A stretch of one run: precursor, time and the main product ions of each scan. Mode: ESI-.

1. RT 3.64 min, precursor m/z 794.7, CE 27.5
742.6(55), 776.5(87), 777.2(103), 785.6(999), 786.5(146)

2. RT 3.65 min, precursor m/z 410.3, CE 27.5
128.0(306), 219.1(108), 263.1(497), 264.1(72), 281.1(498), 282.3(94), 329.2(59), 366.3(77), 392.2(999), 393.2(139)

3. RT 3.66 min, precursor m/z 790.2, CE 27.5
457.0(890), 470.4(557), 691.3(504), 725.0(516), 745.7(999), 759.9(779), 768.9(776), 770.9(505), 772.5(439), 781.6(695)

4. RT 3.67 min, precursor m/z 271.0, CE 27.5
226.9(999)

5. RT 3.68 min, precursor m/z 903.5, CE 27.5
505.3(223), 562.3(328), 584.3(176), 619.4(419), 641.2(167), 732.4(254), 754.4(389), 789.4(172), 885.3(999), 886.4(407)

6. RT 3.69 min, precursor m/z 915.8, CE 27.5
897.7(98), 898.8(32), 906.7(999), 907.6(154), 908.2(66)

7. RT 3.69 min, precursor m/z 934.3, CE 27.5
539.1(53), 637.2(57), 675.2(56), 681.7(268), 709.0(52), 710.2(999), 711.2(198), 758.5(55), 767.6(85), 924.8(141)

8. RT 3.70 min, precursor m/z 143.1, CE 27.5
125.1(5), 143.0(999)

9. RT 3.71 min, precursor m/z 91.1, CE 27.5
59.0(52), 70.9(79), 89.0(38), 91.0(999)

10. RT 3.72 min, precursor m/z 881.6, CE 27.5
708.4(81), 766.6(46), 792.8(274), 821.8(734), 822.5(150), 826.3(393), 827.2(43), 843.5(125), 848.0(999), 848.9(200)

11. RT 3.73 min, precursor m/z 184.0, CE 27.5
69.0(192), 89.0(572), 101.1(196), 109.0(299), 124.3(74), 139.0(999), 141.1(153), 155.0(93), 164.9(426), 166.5(116)

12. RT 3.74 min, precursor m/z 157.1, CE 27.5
100.9(7), 111.0(8), 113.0(46), 113.9(9), 125.1(5), 126.1(7), 129.1(6), 139.1(38), 157.1(999)

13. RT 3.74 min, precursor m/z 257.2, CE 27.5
195.1(504), 196.2(64), 239.1(999), 240.2(112)

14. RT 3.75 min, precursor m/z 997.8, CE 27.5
648.5(108), 719.4(110), 738.7(95), 745.7(535), 773.8(941), 774.6(999), 831.8(108), 897.9(133), 979.4(110), 988.7(235)

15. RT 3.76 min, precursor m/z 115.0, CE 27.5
70.9(52), 97.0(7), 114.9(999)

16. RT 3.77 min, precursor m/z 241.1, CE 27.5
198.0(999), 199.1(92)

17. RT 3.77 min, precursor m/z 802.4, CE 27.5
757.7(387), 758.4(135), 764.4(174), 768.8(999), 775.6(225), 776.5(118), 786.8(342), 788.0(81), 791.0(154), 791.6(71)

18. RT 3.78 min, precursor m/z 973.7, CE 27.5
714.4(244), 715.3(144), 728.4(126), 743.3(193), 750.1(999), 751.0(160), 778.4(925), 779.2(661), 873.9(206), 955.6(116)

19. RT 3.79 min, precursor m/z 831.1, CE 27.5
775.6(87), 786.3(557), 787.0(146), 792.8(46), 797.2(999), 798.1(84), 811.3(48), 815.1(514), 815.8(292), 819.7(195)

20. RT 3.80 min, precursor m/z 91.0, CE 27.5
59.0(67), 70.9(100), 88.9(55), 90.9(999)

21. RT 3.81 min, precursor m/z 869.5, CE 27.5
522.4(32), 618.5(35), 659.4(45), 694.5(35), 738.5(999), 739.4(350)

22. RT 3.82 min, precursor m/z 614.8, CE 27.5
423.5(64), 487.4(53), 570.6(91), 577.0(61), 581.7(999), 594.9(48), 599.5(406), 601.4(74), 603.8(62)

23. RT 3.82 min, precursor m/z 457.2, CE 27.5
311.2(69), 313.2(150), 343.2(172), 345.1(999), 346.2(187), 375.2(548), 376.4(197), 377.2(812), 378.2(175)

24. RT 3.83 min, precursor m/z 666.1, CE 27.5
487.3(58), 488.1(36), 627.8(47), 632.5(999), 633.3(66), 649.0(72), 652.2(152)

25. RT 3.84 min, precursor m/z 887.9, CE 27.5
472.4(104), 487.2(137), 800.6(191), 825.6(365), 826.5(103), 843.5(999), 865.9(124), 869.4(266), 870.2(231), 875.7(392)

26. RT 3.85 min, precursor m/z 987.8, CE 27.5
728.7(361), 756.7(293), 757.6(179), 764.2(999), 765.0(169), 792.4(658), 793.0(585), 793.7(263), 876.2(345), 887.7(162)

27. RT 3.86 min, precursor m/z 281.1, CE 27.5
219.3(146), 223.9(999), 225.0(107), 237.2(43), 263.2(252), 264.2(82)

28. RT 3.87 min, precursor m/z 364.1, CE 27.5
127.0(237), 235.1(272), 256.1(236), 288.1(329), 289.1(166), 305.1(209), 320.1(194), 332.1(999), 333.2(165), 349.1(388)

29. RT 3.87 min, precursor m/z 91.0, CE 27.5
59.0(50), 70.9(63), 89.0(32), 90.9(999)

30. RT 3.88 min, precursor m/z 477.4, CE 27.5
314.1(49), 391.3(999), 392.2(200), 415.3(660), 416.5(184), 459.3(493), 460.4(129)

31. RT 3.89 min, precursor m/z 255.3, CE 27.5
123.0(222), 127.0(97), 140.9(99), 185.1(89), 192.1(75), 193.1(213), 212.2(100), 237.1(999), 238.1(76), 255.5(112)

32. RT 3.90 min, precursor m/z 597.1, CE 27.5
556.2(53), 563.5(53), 576.7(51), 577.6(103), 578.6(381), 580.9(75), 581.5(57), 584.7(237), 585.9(999), 586.9(63)

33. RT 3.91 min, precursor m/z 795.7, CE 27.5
755.5(528), 756.3(213), 759.6(226), 765.3(624), 771.4(337), 775.0(288), 776.0(196), 780.0(999), 781.3(428), 786.0(410)

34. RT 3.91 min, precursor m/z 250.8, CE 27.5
78.9(158), 96.9(999), 179.0(54), 206.3(158), 207.0(166), 220.2(115), 233.1(143), 234.0(41), 235.1(48), 238.0(34)

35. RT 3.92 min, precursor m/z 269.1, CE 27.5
225.1(999)

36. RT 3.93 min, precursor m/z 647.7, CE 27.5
580.3(87), 602.2(95), 606.9(221), 610.5(69), 614.3(217), 628.2(233), 631.4(296), 634.5(68), 635.6(999), 636.5(157)

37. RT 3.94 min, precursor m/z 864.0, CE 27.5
803.1(81), 809.2(127), 837.8(271), 841.7(213), 842.3(295), 843.2(117), 844.1(76), 847.9(999), 851.6(104), 853.6(438)

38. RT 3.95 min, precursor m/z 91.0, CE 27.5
59.0(53), 71.0(70), 89.0(38), 90.9(999)

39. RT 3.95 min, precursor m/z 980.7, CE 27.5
721.7(457), 742.5(139), 757.2(999), 758.1(149), 784.7(149), 785.5(691), 786.2(576), 843.6(119), 880.7(208), 971.7(118)

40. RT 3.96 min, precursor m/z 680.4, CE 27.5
661.7(164), 662.6(33), 664.3(31), 669.1(999), 670.1(164)

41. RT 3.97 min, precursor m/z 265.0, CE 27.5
93.0(109), 108.9(999), 110.0(90), 170.8(78), 178.1(58), 179.1(70), 219.8(45), 221.0(123), 246.1(140), 247.0(66)

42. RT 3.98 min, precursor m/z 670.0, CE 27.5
482.4(173), 581.1(219), 631.2(239), 637.5(456), 643.2(224), 651.5(204), 654.8(733), 657.2(999), 657.9(219), 658.7(262)

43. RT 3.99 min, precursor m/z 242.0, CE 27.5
181.1(484), 197.2(41), 198.1(30), 225.0(999), 226.0(38)

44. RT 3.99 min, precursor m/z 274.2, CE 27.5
199.9(96), 230.1(999), 231.1(100)

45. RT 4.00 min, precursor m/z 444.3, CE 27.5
146.1(101), 181.1(116), 224.9(138), 314.2(390), 315.1(459), 382.3(110), 400.3(755), 401.3(281), 426.3(999), 427.3(142)

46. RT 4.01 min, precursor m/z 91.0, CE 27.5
59.0(43), 70.9(74), 89.0(34), 90.9(999)

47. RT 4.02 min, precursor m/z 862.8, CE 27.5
487.7(253), 766.0(332), 817.4(229), 818.1(999), 818.9(513), 835.7(253), 839.2(279), 844.8(315), 846.7(310), 850.6(412)

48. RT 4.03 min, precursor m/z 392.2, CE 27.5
317.2(999), 318.3(219), 348.3(36), 374.3(183), 375.4(36)

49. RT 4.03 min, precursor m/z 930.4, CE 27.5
487.3(306), 843.6(243), 880.2(381), 885.8(340), 886.4(999), 887.1(436), 889.7(684), 890.7(174), 912.5(499), 918.3(297)

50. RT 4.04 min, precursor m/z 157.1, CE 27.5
82.9(9), 85.0(9), 111.0(7), 113.1(51), 125.1(9), 127.1(13), 128.0(6), 129.1(18), 139.0(81), 157.1(999)

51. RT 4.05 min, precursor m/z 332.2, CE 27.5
167.1(40), 211.1(159), 245.1(999), 246.2(67)

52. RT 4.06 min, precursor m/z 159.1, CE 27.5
158.2(999), 159.2(68)

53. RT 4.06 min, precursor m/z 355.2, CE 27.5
193.2(40), 237.1(291), 240.1(56), 311.1(999)

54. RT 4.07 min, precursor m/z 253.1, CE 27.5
209.1(999)

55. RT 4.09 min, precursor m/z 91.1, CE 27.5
59.0(38), 71.0(62), 89.0(41), 90.9(999)

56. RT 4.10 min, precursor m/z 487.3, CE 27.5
167.0(919), 189.0(279), 323.3(206), 324.3(189), 413.4(254), 425.4(242), 443.1(181), 468.0(123), 469.3(999), 470.4(215)

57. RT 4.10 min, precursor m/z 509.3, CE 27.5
389.4(394), 390.3(89), 473.2(97), 474.3(39), 491.2(999), 492.2(290)

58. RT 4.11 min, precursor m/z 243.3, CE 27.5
79.0(999)

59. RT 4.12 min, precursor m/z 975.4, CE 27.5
487.3(999), 567.3(385)

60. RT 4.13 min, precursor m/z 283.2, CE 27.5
221.2(999), 222.2(94), 265.2(623), 266.2(62)

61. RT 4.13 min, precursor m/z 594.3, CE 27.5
478.4(30), 496.3(593), 497.4(157), 514.3(340), 515.3(95), 576.2(999), 577.4(282)

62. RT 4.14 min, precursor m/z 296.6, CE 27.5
200.0(999), 201.0(44), 221.9(381), 223.1(69), 277.2(43), 281.0(110)

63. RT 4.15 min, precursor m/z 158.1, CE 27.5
71.0(6), 87.0(7), 110.9(7), 111.9(18), 113.0(24), 139.1(42), 141.1(5), 158.1(999)

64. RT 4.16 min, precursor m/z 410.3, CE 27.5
128.0(199), 281.1(837), 282.3(115), 366.2(107), 367.3(42), 392.2(999), 393.3(138)

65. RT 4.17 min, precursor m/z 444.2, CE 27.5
128.0(335), 146.0(312), 271.2(211), 314.3(183), 315.3(596), 316.3(124), 400.2(507), 401.3(121), 426.2(999), 427.2(238)

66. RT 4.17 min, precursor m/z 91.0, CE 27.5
59.0(78), 70.8(87), 88.9(21), 90.9(999)

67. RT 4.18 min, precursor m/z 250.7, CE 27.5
78.9(180), 97.0(999), 179.2(115), 188.8(104), 193.3(57), 206.7(631), 207.4(60), 222.3(85), 232.9(117), 235.2(72)

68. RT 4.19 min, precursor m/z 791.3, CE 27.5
766.8(999), 770.6(53), 771.6(35), 776.7(353)

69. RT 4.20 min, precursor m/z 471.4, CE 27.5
352.2(441), 353.3(131), 356.4(273), 396.3(999), 397.3(224), 409.2(533), 410.5(145), 427.4(459), 428.4(143), 453.3(505)

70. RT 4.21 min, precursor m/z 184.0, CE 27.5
68.9(89), 89.0(365), 101.0(139), 109.2(174), 125.0(146), 139.0(999), 140.0(152), 140.8(169), 165.0(521), 166.0(81)

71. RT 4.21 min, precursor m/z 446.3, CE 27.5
128.0(239), 146.0(90), 273.3(242), 317.1(163), 384.1(60), 402.2(491), 403.3(138), 427.3(93), 428.3(999), 429.3(241)

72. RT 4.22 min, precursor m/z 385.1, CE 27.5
305.1(999), 306.2(197)

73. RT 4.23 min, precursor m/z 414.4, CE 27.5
321.3(181), 339.3(784), 340.3(210), 352.3(663), 353.3(127), 357.3(123), 370.4(467), 371.4(125), 396.3(999), 397.3(287)

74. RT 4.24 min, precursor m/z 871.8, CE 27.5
772.1(709), 782.4(397), 798.1(361), 845.9(402), 850.0(340), 851.8(999), 855.0(301), 855.7(884), 856.5(287), 861.6(753)

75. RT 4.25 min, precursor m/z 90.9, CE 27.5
59.0(51), 71.0(65), 88.9(10), 91.0(999)

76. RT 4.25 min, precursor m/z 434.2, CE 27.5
390.2(999)

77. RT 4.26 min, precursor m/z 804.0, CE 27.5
735.3(200), 763.4(504), 773.3(461), 774.0(259), 779.5(853), 783.3(326), 784.2(324), 788.0(256), 789.7(999), 793.9(498)

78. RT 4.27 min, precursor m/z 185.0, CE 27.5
89.0(235), 114.9(97), 122.9(61), 126.8(91), 139.5(145), 140.3(147), 141.0(999), 157.0(81), 166.8(563), 185.0(535)

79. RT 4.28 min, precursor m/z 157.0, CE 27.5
112.0(9), 113.0(45), 124.9(5), 139.1(34), 157.1(999)

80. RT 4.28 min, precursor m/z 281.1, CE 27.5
263.1(999)

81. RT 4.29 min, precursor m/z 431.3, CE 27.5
160.0(999), 161.1(217), 244.0(60), 288.0(64), 304.0(454), 325.1(120), 363.1(87), 388.0(63), 412.1(143), 413.1(77)

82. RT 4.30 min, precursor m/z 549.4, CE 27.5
233.1(33), 463.4(999), 464.4(224), 487.3(625), 488.4(192), 505.3(38), 531.4(451), 532.5(142)

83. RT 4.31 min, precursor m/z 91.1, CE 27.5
59.1(44), 71.0(66), 88.9(23), 90.9(999)

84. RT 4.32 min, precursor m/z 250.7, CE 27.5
96.8(336), 178.0(146), 178.9(295), 188.9(423), 205.6(151), 206.8(999), 223.0(188), 232.1(120), 233.0(268), 235.2(170)

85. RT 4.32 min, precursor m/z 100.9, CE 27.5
56.9(125), 58.0(5), 73.0(9), 101.0(999)

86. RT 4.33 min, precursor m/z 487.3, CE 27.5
289.2(157), 345.2(185), 361.2(999), 384.4(126), 442.9(267), 444.1(216), 446.4(157), 468.1(337), 469.2(455), 470.2(314)

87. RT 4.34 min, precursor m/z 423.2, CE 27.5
154.0(999), 167.0(631), 377.7(514), 378.4(466), 379.2(482), 380.2(510), 404.0(419), 405.2(786), 406.3(228), 407.0(341)

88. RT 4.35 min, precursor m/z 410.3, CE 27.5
128.0(393), 146.1(70), 154.0(51), 252.1(46), 281.2(999), 282.2(165), 322.9(44), 365.1(138), 366.1(207), 392.3(114)

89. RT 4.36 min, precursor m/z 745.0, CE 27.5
697.2(31), 699.2(30), 703.6(37), 733.1(32), 735.1(999), 736.0(100)

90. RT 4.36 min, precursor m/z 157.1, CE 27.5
99.1(9), 101.1(6), 110.9(18), 113.1(37), 115.0(5), 126.9(10), 128.0(6), 137.9(15), 139.0(38), 157.0(999)

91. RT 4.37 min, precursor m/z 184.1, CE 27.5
69.0(76), 89.0(317), 96.7(75), 125.0(79), 139.1(999), 140.1(99), 141.0(238), 155.1(71), 165.1(443), 167.0(314)

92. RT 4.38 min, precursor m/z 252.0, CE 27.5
98.1(37), 126.0(999), 126.9(37), 206.3(56), 207.0(35), 233.0(32), 235.0(35)

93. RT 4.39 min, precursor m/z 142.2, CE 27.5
71.0(29), 96.9(21), 98.9(10), 103.0(13), 113.3(22), 123.0(18), 125.0(21), 127.0(38), 133.0(17), 142.2(999)

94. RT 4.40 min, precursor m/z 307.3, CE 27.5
233.1(51), 245.2(41), 259.2(999), 260.2(201), 261.2(903), 262.2(151), 279.0(92), 289.2(92)

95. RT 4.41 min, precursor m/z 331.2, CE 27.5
162.0(233), 189.2(98), 243.2(282), 244.3(57), 269.2(625), 270.2(74), 287.2(999), 288.3(160), 313.2(430), 314.1(89)

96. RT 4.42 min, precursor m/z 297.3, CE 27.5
210.1(33), 235.2(999), 236.2(144), 253.1(41), 279.2(654), 280.2(94)

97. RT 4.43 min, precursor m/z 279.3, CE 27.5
176.1(150), 179.2(102), 217.0(173), 234.0(131), 235.0(999), 246.1(103), 246.8(91), 250.1(103), 261.2(470), 262.2(103)

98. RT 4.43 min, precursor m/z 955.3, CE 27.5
923.0(35), 925.6(41), 929.1(161), 931.4(42), 932.0(73), 934.0(197), 937.6(999), 938.5(35), 940.4(37)

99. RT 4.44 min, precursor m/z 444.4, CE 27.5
128.0(71), 146.0(196), 181.1(107), 225.1(176), 314.3(413), 315.3(250), 400.2(999), 401.3(253), 426.2(586), 427.4(176)

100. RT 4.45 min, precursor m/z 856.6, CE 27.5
373.6(474), 493.3(500), 494.1(999), 599.6(509), 618.0(612), 793.7(907), 811.0(567), 837.3(612), 838.0(585), 839.4(835)

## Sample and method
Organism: Rattus norvegicus
Instrument: Thermo Q Exactive Orbitrap
Preparation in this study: Brain hemisphere flash frozen in liquid nitrogen; reversed phase ACE Excel 2 C18-PFP column (100 x 2.1 mm, 2 um); Thermo Q Exactive Orbitrap, positive and negative modes.
Run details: material: brain tissue; method: negative mode, reversed phase C18-PFP; chromatography: Reversed phase; ACE Excel 2 C18-PFP (100 x 2.1mm, 2um)
Dataset: Cocaine administration and withdrawal
Accession: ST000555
